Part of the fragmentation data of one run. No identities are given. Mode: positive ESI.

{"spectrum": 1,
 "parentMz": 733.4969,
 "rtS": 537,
 "peaks": [[153.0574,69],[161.0949,114],[177.0861,166],[190.0925,71],[205.0869,159],[207.1004,184],[207.1308,71],[217.0842,71],[233.0795,123],[235.0973,337],[236.1010,99],[239.0872,72],[241.0829,63],[251.0902,143],[279.0846,293],[280.0854,80],[305.1723,63],[393.1523,75],[449.2149,194],[505.2777,74],[506.2702,77],[509.2414,196],[511.2451,80],[561.3377,137],[562.3395,87],[565.2922,68],[617.3938,64],[618.3898,92],[619.3932,62],[621.3602,192],[622.3728,191],[623.3871,125],[673.4622,157],[730.5240,114],[731.5218,100],[733.4873,999]]}

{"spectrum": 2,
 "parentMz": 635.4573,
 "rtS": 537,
 "peaks": [[107.0709,31],[113.0547,32],[122.1131,34],[129.9866,38],[207.1091,59],[215.0432,30],[217.1058,29],[248.2054,32],[249.1124,38],[274.8835,30],[327.3648,29],[343.0916,34],[347.1847,31],[380.2408,34],[391.1696,32],[393.1994,30],[410.1863,42],[411.2010,47],[449.2404,38],[477.3112,47],[487.3013,30],[514.4974,34],[521.3062,62],[522.3082,59],[523.3256,213],[524.3170,51],[525.3199,38],[537.3544,33],[577.3694,39],[604.4199,30],[615.7364,30],[618.9111,36],[624.0862,40],[632.4309,36],[633.4306,355],[635.4495,999]]}

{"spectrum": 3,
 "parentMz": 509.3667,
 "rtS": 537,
 "peaks": [[113.0610,271],[120.0850,258],[150.1388,284],[158.0967,187],[176.0626,271],[187.0622,187],[194.1956,387],[211.0228,251],[215.1337,213],[225.1737,245],[227.0411,200],[245.1202,361],[278.7977,232],[285.1065,451],[314.0001,213],[317.8028,367],[330.7369,245],[356.1985,284],[361.3594,206],[385.9830,213],[395.0051,258],[397.2391,825],[398.2333,735],[399.2400,329],[429.7190,245],[434.3606,206],[467.3265,477],[470.3602,271],[494.4802,180],[504.8952,213],[506.3308,425],[507.3282,999]]}

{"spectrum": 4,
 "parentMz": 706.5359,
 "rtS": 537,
 "peaks": [[122.0999,375],[128.1033,335],[137.1069,355],[152.0274,348],[177.0967,335],[181.1214,335],[191.1347,342],[194.0902,368],[200.1078,355],[220.1310,532],[222.1109,309],[251.0859,322],[261.0670,329],[261.1346,361],[278.1284,605],[288.1196,381],[289.1035,388],[289.1321,585],[306.1322,703],[326.1565,638],[340.3560,473],[355.2488,375],[370.1485,546],[384.2410,401],[415.9397,421],[417.2437,361],[418.2606,381],[419.2137,355],[439.2203,342],[439.2961,348],[482.2767,795],[571.0718,355],[594.4000,999],[621.4489,316],[635.4433,414],[645.1841,342]]}

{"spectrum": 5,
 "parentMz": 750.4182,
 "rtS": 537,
 "peaks": [[117.0983,50],[173.1513,51],[217.2026,44],[220.1162,49],[228.0909,79],[241.8592,48],[272.0858,43],[283.2753,45],[290.1166,49],[302.2065,53],[315.0625,60],[333.1592,66],[358.2072,45],[379.1937,51],[401.2479,43],[441.2915,47],[511.2477,49],[542.2745,46],[576.3730,50],[653.3159,53],[654.3143,58],[680.1642,49],[688.5276,59],[693.3568,346],[694.3570,98],[695.3458,163],[697.3555,64],[709.3815,999],[710.3822,447],[711.1021,45],[711.3740,471],[712.3829,210],[713.3465,70],[746.5024,46],[747.5759,142],[748.5452,83]]}

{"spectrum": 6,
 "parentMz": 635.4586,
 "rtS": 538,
 "peaks": [[151.1325,116],[158.9407,130],[158.9603,123],[204.0578,123],[226.9504,222],[247.2022,116],[249.1037,121],[254.1155,118],[305.1698,130],[312.1819,118],[335.1191,125],[360.8931,114],[395.7479,116],[409.1805,253],[410.1679,121],[411.1927,178],[412.0265,151],[426.1069,133],[448.0923,118],[449.2554,144],[521.3083,622],[523.3239,682],[524.3176,324],[525.3217,149],[574.4281,144],[577.3383,159],[577.3736,121],[579.3682,154],[580.3775,118],[587.0276,123],[592.4216,125],[605.9211,118],[628.7518,123],[632.3101,121],[633.4368,999],[633.6120,118]]}

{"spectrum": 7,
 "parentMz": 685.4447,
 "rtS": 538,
 "peaks": [[114.0554,358],[115.1099,350],[117.0743,336],[117.0893,373],[147.1126,313],[163.0773,403],[175.1416,328],[220.0978,358],[235.1518,343],[237.1643,343],[278.1259,313],[334.0859,350],[352.0923,298],[359.0315,343],[372.2253,373],[383.1365,358],[403.2225,291],[408.2900,321],[418.9964,365],[430.2872,321],[448.3325,336],[458.2565,298],[464.2178,999],[464.9786,328],[538.3964,321],[553.9871,350],[576.3429,492],[579.4764,433],[603.4056,418],[613.4943,395],[628.3326,328],[628.3875,313],[637.4001,350],[653.0875,388],[682.3595,298],[683.4272,537]]}

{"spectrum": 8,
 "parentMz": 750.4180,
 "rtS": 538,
 "peaks": [[147.1151,62],[159.1389,42],[181.0941,42],[200.0901,55],[228.0792,68],[313.2272,42],[332.1599,46],[387.1983,47],[387.8962,40],[415.2527,40],[487.1785,51],[521.2234,57],[532.3401,48],[557.1984,45],[631.4366,43],[632.4116,46],[639.2731,44],[653.3209,40],[666.5220,45],[667.5222,49],[688.5078,117],[689.5059,47],[693.3516,243],[694.3384,78],[695.3452,114],[696.3517,88],[697.3406,64],[709.3758,999],[710.3798,487],[711.3759,484],[712.3838,228],[713.3695,65],[714.3569,45],[714.5804,45],[747.5660,133],[748.5365,93]]}

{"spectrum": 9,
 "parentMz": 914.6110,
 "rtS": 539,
 "peaks": [[145.0775,453],[216.0975,504],[217.0963,529],[250.1116,445],[250.1840,487],[263.1478,596],[279.1559,537],[283.1806,462],[286.1323,453],[286.1810,806],[298.1786,647],[308.1706,856],[310.1820,529],[326.1760,613],[336.1635,697],[345.1729,546],[351.9131,462],[354.1721,940],[380.2474,445],[400.1653,688],[446.2522,495],[474.2559,604],[570.3111,647],[630.3303,680],[682.4179,999],[683.4340,697],[684.4323,554],[700.4562,470],[742.4286,949],[794.5439,974],[845.6091,638],[854.5603,747],[855.5680,562],[856.5704,588],[911.6285,739],[912.6274,529]]}

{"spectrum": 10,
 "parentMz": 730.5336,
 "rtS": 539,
 "peaks": [[143.0870,216],[159.0775,120],[161.0951,257],[187.0735,268],[189.0893,467],[207.1015,521],[208.1047,120],[217.0816,475],[233.0805,507],[235.0944,490],[238.0730,116],[243.0670,113],[251.0874,167],[261.0774,444],[279.0854,999],[280.0872,193],[297.0242,133],[297.0920,246],[298.0919,116],[353.1584,187],[375.1390,133],[409.2228,159],[432.1855,148],[449.2097,245],[450.2044,126],[505.2657,173],[506.2709,135],[509.2430,155],[561.3352,785],[621.3581,384],[622.3608,182],[673.4594,999],[674.4684,193],[685.4365,187],[686.4376,222],[728.5107,229]]}

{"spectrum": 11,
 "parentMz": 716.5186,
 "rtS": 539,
 "peaks": [[151.1423,253],[166.0979,247],[177.0882,247],[207.1342,517],[209.2363,258],[226.9571,253],[236.1050,264],[256.9949,264],[264.2369,258],[265.3121,270],[279.1666,477],[294.1396,275],[295.8522,303],[307.1246,342],[313.1462,326],[324.1452,275],[331.9024,298],[335.2173,713],[336.2227,331],[339.9421,258],[340.6690,292],[363.1539,253],[391.2890,314],[431.2277,264],[431.2716,264],[432.2515,309],[497.2783,999],[498.2802,802],[517.3167,258],[519.3582,275],[548.3737,264],[594.3851,264],[632.4252,258],[659.4915,258],[661.4352,253],[700.9355,281]]}

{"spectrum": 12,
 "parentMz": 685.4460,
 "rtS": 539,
 "peaks": [[47.9183,365],[55.0029,301],[128.9626,288],[158.9576,570],[177.0750,308],[188.0757,301],[188.1384,295],[207.1085,295],[214.1155,282],[226.9491,506],[243.1106,346],[244.1296,346],[291.2182,327],[303.0088,365],[340.3680,282],[352.1036,301],[371.2201,282],[384.1516,346],[389.2420,275],[411.2796,295],[429.1774,378],[447.2923,275],[452.4467,346],[463.2893,404],[464.2213,589],[465.2234,282],[473.9960,327],[554.3246,359],[565.3723,301],[576.3390,455],[608.3775,288],[609.4588,288],[628.4756,308],[682.4617,314],[682.7289,275],[683.4341,999]]}

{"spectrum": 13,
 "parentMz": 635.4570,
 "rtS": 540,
 "peaks": [[122.0995,63],[129.9069,70],[137.0576,65],[148.8923,66],[158.9614,119],[169.0453,59],[172.9413,65],[218.2063,78],[221.1592,61],[226.9504,197],[240.1962,61],[291.1231,67],[295.1977,101],[300.1815,67],[314.7332,69],[319.2050,70],[353.2222,144],[355.2402,77],[386.6978,63],[395.7757,73],[409.1875,218],[410.1985,63],[449.2422,63],[452.1038,75],[475.6918,71],[495.2536,69],[521.3047,283],[522.3134,102],[523.3208,213],[524.3185,85],[525.3102,93],[579.3774,67],[584.9176,74],[591.4286,85],[593.8710,80],[633.4339,999]]}

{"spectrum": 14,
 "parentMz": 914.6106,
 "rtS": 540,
 "peaks": [[228.1394,416],[280.1715,470],[298.1801,372],[308.1621,323],[314.1757,921],[326.1766,519],[327.1864,343],[332.1866,549],[344.1743,578],[354.1728,455],[372.1825,789],[373.1855,304],[374.1786,372],[382.1685,343],[383.1734,314],[400.1745,431],[401.1890,343],[418.1873,999],[419.1956,328],[530.3538,309],[573.3242,353],[670.4080,333],[682.4127,362],[682.4512,299],[685.4619,348],[742.4521,358],[743.4507,333],[744.4650,500],[794.5516,323],[794.5836,558],[854.5674,632],[855.5662,358],[856.5910,333],[857.5558,314],[857.5968,358],[911.5925,431]]}

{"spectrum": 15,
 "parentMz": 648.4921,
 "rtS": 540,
 "peaks": [[86.0815,194],[112.0809,151],[161.0875,231],[180.0591,163],[186.0911,157],[188.1069,400],[189.0459,148],[190.1235,685],[191.1809,163],[196.2390,166],[199.1240,174],[205.0770,148],[209.0723,174],[209.1701,163],[222.9476,174],[226.1229,254],[240.9497,277],[241.9659,160],[242.9605,177],[245.1166,231],[276.1585,400],[286.1417,999],[303.2930,148],[304.1536,297],[322.1667,191],[330.8699,157],[332.1469,174],[332.2192,160],[360.2168,240],[378.2228,277],[379.2252,177],[406.2301,351],[407.2044,203],[429.3011,168],[491.3812,151],[607.3429,183]]}

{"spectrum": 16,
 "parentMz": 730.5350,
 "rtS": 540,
 "peaks": [[147.0817,65],[161.0953,150],[171.0784,90],[187.0758,308],[189.0904,309],[190.0958,93],[191.0664,127],[205.0842,155],[207.1008,379],[215.0693,79],[217.0835,91],[233.0803,346],[235.0953,211],[251.0877,152],[261.0748,206],[279.0874,999],[280.0899,105],[297.0955,281],[353.1579,123],[354.1599,68],[449.2112,188],[505.2841,80],[506.2715,174],[509.2373,80],[561.3395,310],[562.3342,140],[617.4088,172],[618.3986,162],[621.3635,191],[622.3521,98],[673.4646,604],[674.4612,174],[685.4171,89],[686.4372,229],[687.4437,245],[728.5084,137]]}

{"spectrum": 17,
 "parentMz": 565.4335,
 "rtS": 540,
 "peaks": [[64.0310,108],[122.0973,173],[123.0956,149],[156.9497,142],[158.9609,152],[179.1415,105],[193.0596,102],[199.0819,173],[226.9555,250],[236.9315,132],[238.1493,125],[244.2571,132],[245.1911,190],[291.8741,119],[356.3327,119],[359.9901,135],[390.3029,190],[395.3047,173],[438.2256,122],[448.3073,112],[451.3086,112],[454.2222,146],[464.0093,105],[481.2426,132],[514.9430,146],[515.4761,142],[521.3854,119],[523.3876,132],[524.4165,108],[527.4290,105],[538.4976,129],[541.4112,135],[548.7949,119],[563.3737,999],[563.4857,163],[563.5608,139]]}

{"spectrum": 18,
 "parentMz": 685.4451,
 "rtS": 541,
 "peaks": [[132.0963,550],[141.9852,561],[149.0465,640],[151.0473,516],[167.9142,674],[238.1038,527],[258.9135,505],[266.1029,516],[271.0033,976],[359.2021,583],[384.1237,527],[384.1510,550],[396.2717,583],[405.2043,550],[439.2104,987],[446.2038,527],[487.2702,505],[495.2592,561],[497.2539,561],[497.2596,909],[552.3400,550],[570.4724,764],[577.3563,696],[585.5786,662],[609.3845,785],[609.4160,898],[635.5941,527],[647.5114,729],[654.8961,595],[670.4044,516],[670.5332,505],[677.0272,516],[680.8336,516],[683.4388,999]]}

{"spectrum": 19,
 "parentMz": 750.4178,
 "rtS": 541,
 "peaks": [[182.0807,56],[183.0677,34],[200.0926,50],[211.0719,41],[228.0899,125],[229.0882,41],[230.0873,37],[284.1434,37],[312.2168,38],[331.1536,34],[333.0689,46],[340.2116,39],[387.2108,45],[394.2227,42],[422.2126,51],[423.1917,36],[446.3253,49],[507.3469,46],[576.3819,45],[636.4038,44],[653.3060,38],[654.3257,34],[666.5255,54],[685.4346,61],[688.5151,132],[689.5184,110],[693.3480,167],[694.3491,105],[695.3459,68],[696.3572,69],[709.3794,999],[710.3844,349],[711.3800,602],[712.3840,209],[747.5119,35],[748.5275,364]]}

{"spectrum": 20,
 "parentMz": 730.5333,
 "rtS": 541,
 "peaks": [[143.0843,92],[145.0633,139],[161.0968,163],[187.0755,217],[189.0906,347],[205.0868,118],[207.1026,450],[215.0713,229],[217.0856,113],[233.0811,251],[235.0979,119],[249.1125,92],[251.0922,183],[261.0775,221],[279.0874,999],[297.0957,380],[298.0993,90],[317.1759,85],[353.1588,122],[449.2102,206],[450.2130,95],[509.2405,98],[561.3373,482],[562.3467,102],[617.4012,162],[618.3936,212],[619.3956,81],[621.3611,139],[622.3643,104],[673.4634,887],[674.4714,299],[685.4355,221],[686.4359,971],[687.4375,290],[728.5042,130],[730.5231,515]]}

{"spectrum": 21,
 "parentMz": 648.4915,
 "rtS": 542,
 "peaks": [[161.0810,300],[171.1171,220],[176.1180,237],[188.1071,322],[189.0901,216],[190.1203,783],[199.1122,207],[207.1366,241],[215.0840,220],[216.9210,233],[217.1250,305],[226.1109,207],[226.1291,275],[226.9541,305],[236.1576,233],[242.9240,334],[243.9560,237],[258.1562,360],[263.1294,309],[265.9519,212],[281.0786,216],[283.2953,237],[286.1424,999],[287.1467,267],[304.1562,487],[318.2002,207],[322.1663,728],[323.1690,284],[347.1734,233],[351.1714,229],[378.2213,694],[406.2217,385],[407.2267,372],[435.2900,250],[536.3565,216],[612.4217,220]]}

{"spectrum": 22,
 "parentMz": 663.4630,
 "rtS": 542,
 "peaks": [[101.8917,100],[134.1032,105],[192.0988,123],[214.1160,102],[226.9539,230],[251.0542,203],[252.8771,100],[260.1223,96],[270.8755,100],[307.1080,171],[311.2936,102],[314.6668,125],[327.0790,407],[345.3328,148],[353.2370,100],[360.3347,112],[361.7718,109],[363.1359,107],[363.1776,180],[383.1380,439],[384.1378,225],[410.4454,98],[439.2009,762],[440.2035,159],[441.2204,98],[495.2651,999],[496.2726,391],[497.2758,134],[510.3522,105],[525.3571,127],[547.3332,114],[551.3261,671],[552.3304,221],[553.3471,132],[607.3870,218],[661.4630,232]]}

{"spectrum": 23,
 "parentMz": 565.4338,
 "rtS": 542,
 "peaks": [[121.1078,170],[122.0964,188],[147.1154,214],[158.9652,275],[177.1655,201],[182.0305,153],[196.0972,231],[223.0462,153],[226.9487,680],[281.2908,179],[282.2812,196],[282.3046,201],[292.9673,175],[295.2063,153],[295.2405,157],[310.3147,179],[356.1833,192],[370.2744,170],[373.2330,183],[379.8526,153],[390.2409,148],[413.2647,222],[431.3087,240],[442.1267,175],[463.1062,179],[469.5747,166],[496.3361,170],[523.4071,157],[531.5612,153],[542.4874,214],[548.4745,153],[551.4991,161],[562.3564,192],[562.4748,166],[563.3765,999],[563.5579,157]]}

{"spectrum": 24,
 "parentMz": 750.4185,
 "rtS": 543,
 "peaks": [[175.1130,47],[182.0792,94],[200.0906,55],[211.0623,41],[228.0844,52],[228.1914,38],[387.2086,49],[464.2660,63],[465.2749,38],[487.1794,55],[489.1752,49],[554.4003,75],[576.3778,42],[577.4042,54],[578.3877,41],[631.4288,75],[636.4159,46],[637.4213,66],[666.5334,44],[685.4285,121],[686.4478,36],[688.5086,136],[689.5128,92],[690.5154,42],[693.3470,125],[694.3516,141],[695.3502,105],[696.3364,42],[709.3795,999],[710.3798,450],[711.3764,717],[712.3821,175],[713.3648,38],[713.4110,43],[747.5084,51],[748.5272,346]]}

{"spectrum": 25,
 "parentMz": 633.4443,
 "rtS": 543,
 "peaks": [[137.0511,119],[149.1380,101],[158.9627,433],[169.0508,124],[180.1048,114],[224.0250,116],[226.9524,321],[228.8588,99],[229.0937,106],[241.0610,146],[241.1135,153],[241.7753,146],[257.0751,104],[278.0833,151],[335.1489,114],[371.1670,104],[391.1716,104],[403.2751,106],[410.1912,188],[449.2440,148],[457.2376,143],[461.3814,101],[477.3214,114],[492.9582,99],[521.3054,999],[521.4044,111],[522.3092,168],[523.3249,168],[525.3475,126],[577.3731,166],[585.3373,141],[588.4135,158],[603.8810,116],[606.8829,131],[608.3253,116],[631.4539,129]]}

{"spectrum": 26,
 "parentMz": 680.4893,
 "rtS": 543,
 "peaks": [[147.1156,42],[251.0479,53],[252.0515,34],[269.0179,42],[271.8491,40],[306.1215,35],[327.0767,134],[328.0879,72],[363.1768,44],[367.3768,34],[383.1406,431],[384.1391,133],[385.1415,52],[409.9654,34],[424.0273,36],[426.4940,37],[439.2048,681],[440.2057,221],[441.2045,70],[495.2655,999],[496.2664,348],[497.2672,60],[521.3544,36],[551.3282,683],[552.3333,315],[553.3290,72],[554.3364,39],[605.5549,39],[607.3859,500],[608.3924,280],[609.3702,118],[663.3522,37],[663.4557,83],[664.4698,44],[677.4466,37],[678.4615,45]]}

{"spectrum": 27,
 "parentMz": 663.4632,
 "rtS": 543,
 "peaks": [[131.0871,78],[137.1221,85],[147.1203,138],[158.9628,123],[171.0831,78],[180.1502,65],[193.1567,67],[210.2282,72],[218.9864,67],[226.9473,69],[251.0475,82],[265.9581,78],[296.7263,82],[307.1068,175],[327.0721,226],[383.1418,481],[384.1443,327],[384.1803,117],[388.8422,69],[439.2041,667],[440.2004,179],[441.2061,66],[460.7916,76],[495.2625,999],[496.2688,271],[497.2620,85],[551.3264,414],[551.4146,75],[552.3255,415],[553.3334,97],[607.3988,204],[608.3854,201],[640.0823,67],[660.4877,69],[661.4410,85],[661.7640,106]]}

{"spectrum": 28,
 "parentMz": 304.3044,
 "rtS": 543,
 "peaks": [[46.0427,545],[51.9010,386],[83.9401,329],[91.0545,999],[136.1134,568],[144.0413,477],[146.0815,409],[147.1105,273],[158.0965,431],[160.0721,477],[170.1913,454],[174.1293,488],[184.1039,250],[194.9727,545],[201.1177,386],[211.8097,500],[212.2376,659],[213.2285,465],[224.1412,511],[232.1282,511],[248.0640,511],[255.1227,443],[259.1488,556],[262.0227,216],[271.1161,465],[275.1439,420],[276.1372,670],[301.8809,477],[302.1922,341],[302.2406,329],[302.3029,386]]}

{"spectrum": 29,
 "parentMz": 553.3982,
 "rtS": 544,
 "peaks": [[52.0344,29],[111.0111,30],[122.0953,28],[128.9569,30],[129.9887,36],[131.0825,32],[133.9717,27],[169.1103,35],[203.8535,28],[207.1345,34],[209.1532,32],[217.8510,30],[219.1602,27],[220.0834,32],[226.9546,29],[228.7805,29],[238.1373,30],[239.8727,34],[263.1940,43],[265.2024,32],[298.3438,30],[312.1707,52],[313.1792,999],[314.1820,210],[315.1811,86],[316.1865,30],[346.8394,45],[415.2168,33],[422.1890,27],[465.2443,28],[483.3369,35],[520.3323,27],[550.3681,37],[550.6229,46],[551.3542,69],[551.3887,41]]}

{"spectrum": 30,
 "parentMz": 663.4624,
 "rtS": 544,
 "peaks": [[76.9128,55],[184.8873,68],[209.1129,61],[226.9485,77],[235.1337,65],[251.0449,82],[252.8737,62],[265.8705,57],[273.1731,68],[279.0765,62],[307.1091,84],[320.8517,59],[327.0803,247],[328.0831,90],[383.1409,605],[384.1400,263],[385.1328,87],[386.1623,74],[439.2035,739],[440.2092,156],[441.2068,75],[495.2632,999],[496.2665,543],[497.2716,90],[499.2842,59],[506.5774,58],[551.3278,586],[552.2620,71],[552.3299,288],[576.8071,57],[582.3460,80],[607.3883,270],[608.3818,127],[626.4492,59],[628.3686,62],[661.4512,92]]}

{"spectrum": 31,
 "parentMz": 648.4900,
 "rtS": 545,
 "peaks": [[122.0967,328],[132.0047,214],[175.1182,204],[177.0567,207],[189.1023,194],[190.1232,608],[192.0711,204],[216.1380,318],[216.9170,211],[217.1254,332],[226.9508,214],[234.1628,225],[236.1482,211],[240.1371,391],[240.9565,321],[242.9576,370],[244.1402,366],[245.1188,325],[258.1429,270],[259.1511,245],[276.1628,563],[281.1317,221],[286.1420,999],[291.1139,235],[304.1544,830],[305.1555,225],[322.1644,353],[332.1552,207],[332.2165,232],[350.1512,342],[378.2261,598],[379.2286,242],[406.2238,366],[407.2314,211],[434.2834,273],[535.3300,259]]}

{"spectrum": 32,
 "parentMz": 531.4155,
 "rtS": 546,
 "peaks": [[94.8903,213],[100.1135,176],[105.0008,999],[105.9965,222],[107.0031,240],[113.0547,171],[139.0739,190],[143.0521,157],[158.9586,208],[169.1985,245],[178.0462,301],[184.9016,171],[195.0285,231],[198.1148,199],[208.8801,166],[229.1513,171],[291.2122,180],[309.0784,222],[316.8101,153],[318.7935,222],[319.2307,194],[345.2183,171],[349.1827,190],[373.2025,176],[376.2230,180],[426.8111,148],[486.6731,204],[493.3434,324],[495.4144,166],[503.3044,171],[511.3286,148],[524.7547,190],[529.1253,190],[529.3733,421],[529.4233,162],[529.5259,236]]}

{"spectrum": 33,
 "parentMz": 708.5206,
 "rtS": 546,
 "peaks": [[101.0637,64],[260.1224,83],[261.0718,80],[279.0869,73],[298.0997,58],[307.1108,77],[313.0450,53],[327.0811,119],[364.1798,58],[368.4538,60],[383.1439,262],[384.1454,78],[429.2693,69],[439.1022,54],[439.2026,679],[440.2025,160],[441.2151,64],[467.2574,85],[495.2669,999],[496.2661,195],[497.2787,79],[504.2246,59],[551.3265,608],[552.3348,130],[553.3358,79],[598.9033,53],[605.9671,62],[607.3889,558],[608.3922,279],[609.4310,90],[663.4584,263],[664.4488,66],[665.4530,68],[705.4620,102],[706.5073,85],[706.5251,110]]}

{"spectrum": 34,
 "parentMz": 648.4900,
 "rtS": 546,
 "peaks": [[62.0135,223],[122.0970,517],[135.0818,223],[162.0923,241],[183.1144,237],[189.1268,346],[190.1234,999],[193.0505,368],[217.1217,259],[218.1275,232],[223.7781,237],[226.1256,543],[240.1329,245],[240.9627,228],[242.8910,228],[245.1197,679],[258.1505,482],[263.1251,232],[268.1313,228],[286.1430,859],[310.8760,228],[311.0705,333],[322.1707,846],[322.2248,232],[332.2377,241],[350.1704,359],[360.2097,504],[378.2205,679],[379.2294,350],[406.2134,263],[407.2380,228],[409.1523,241],[423.1986,307],[462.2818,272],[535.3207,430],[605.3583,232]]}

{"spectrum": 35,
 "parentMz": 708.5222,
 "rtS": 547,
 "peaks": [[121.1013,58],[176.1340,61],[189.0902,60],[205.0804,65],[233.0853,59],[251.0426,63],[304.1819,56],[307.1056,63],[327.0787,71],[349.3093,59],[363.1727,114],[376.2076,55],[379.9033,55],[383.1384,248],[384.1420,113],[391.7761,54],[439.2016,762],[440.2011,260],[441.2112,54],[495.2644,999],[496.2682,472],[497.2620,80],[547.8412,60],[551.3280,801],[552.3289,350],[553.3272,75],[607.3911,756],[608.3985,255],[609.4026,88],[663.4590,270],[664.4645,135],[665.4557,78],[668.0467,60],[687.4687,70],[688.4858,95],[705.7411,56]]}

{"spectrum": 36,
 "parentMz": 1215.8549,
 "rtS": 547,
 "peaks": [[227.9508,20],[263.1971,49],[313.1809,485],[314.1840,141],[315.1828,20],[551.3873,22],[553.3897,999],[554.3911,270],[555.3872,93],[556.3912,21],[685.4312,60],[686.4386,27],[701.4255,21]]}

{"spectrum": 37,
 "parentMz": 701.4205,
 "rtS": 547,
 "peaks": [[64.9181,192],[129.9799,196],[158.9637,441],[171.1406,170],[204.1637,222],[226.9501,716],[238.9000,161],[252.8773,153],[255.9375,153],[333.2283,205],[344.1911,209],[376.1613,244],[402.9561,166],[404.2636,196],[417.2356,175],[430.9205,161],[444.2094,205],[465.3794,179],[481.2309,214],[488.8359,231],[495.9950,192],[520.4603,166],[521.2915,166],[555.3904,179],[555.4702,262],[573.4335,153],[590.3810,153],[613.6196,166],[667.9181,179],[676.3287,157],[698.4486,188],[698.6002,161],[698.9886,170],[699.4808,209],[699.6264,153],[701.4106,999]]}

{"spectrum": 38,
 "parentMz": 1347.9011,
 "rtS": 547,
 "peaks": [[663.4792,22],[685.2871,20],[685.4353,999],[686.4398,505],[687.4416,134],[688.4431,31],[703.4457,24]]}

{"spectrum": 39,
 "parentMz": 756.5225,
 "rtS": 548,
 "peaks": [[93.0996,153],[94.0635,504],[95.0629,147],[175.0314,147],[179.0355,131],[205.0833,131],[208.0640,114],[215.0841,145],[219.1723,128],[235.0701,175],[238.0517,134],[263.1971,136],[311.3079,122],[365.1452,114],[426.8153,128],[490.3067,139],[496.2521,181],[536.3260,170],[565.4450,117],[656.3184,131],[658.4055,120],[670.4357,150],[685.4331,891],[686.4327,671],[686.8141,139],[687.4385,403],[692.9236,117],[695.3445,273],[696.3522,145],[711.3876,136],[712.3804,999],[713.3922,412],[714.3632,231],[714.4072,117],[728.9930,117],[752.9549,122]]}

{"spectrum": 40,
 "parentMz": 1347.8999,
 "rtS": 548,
 "peaks": [[607.3914,24],[663.4562,53],[685.4354,999],[686.4360,538],[687.4432,113],[688.4394,22]]}

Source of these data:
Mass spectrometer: maXis
Preparation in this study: Stock compounds (10 mM DMSO) pooled per row into methanol, diluted to 10 µM; Kinetex C18 column, 7 min water-acetonitrile gradient with 0.1% formic acid; Bruker maXis qTOF, positive ESI, data-dependent MS/MS.
Extract: methanol
Dose: 10 µM
Run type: standard
Title: NIH Pharmacologically Active Library
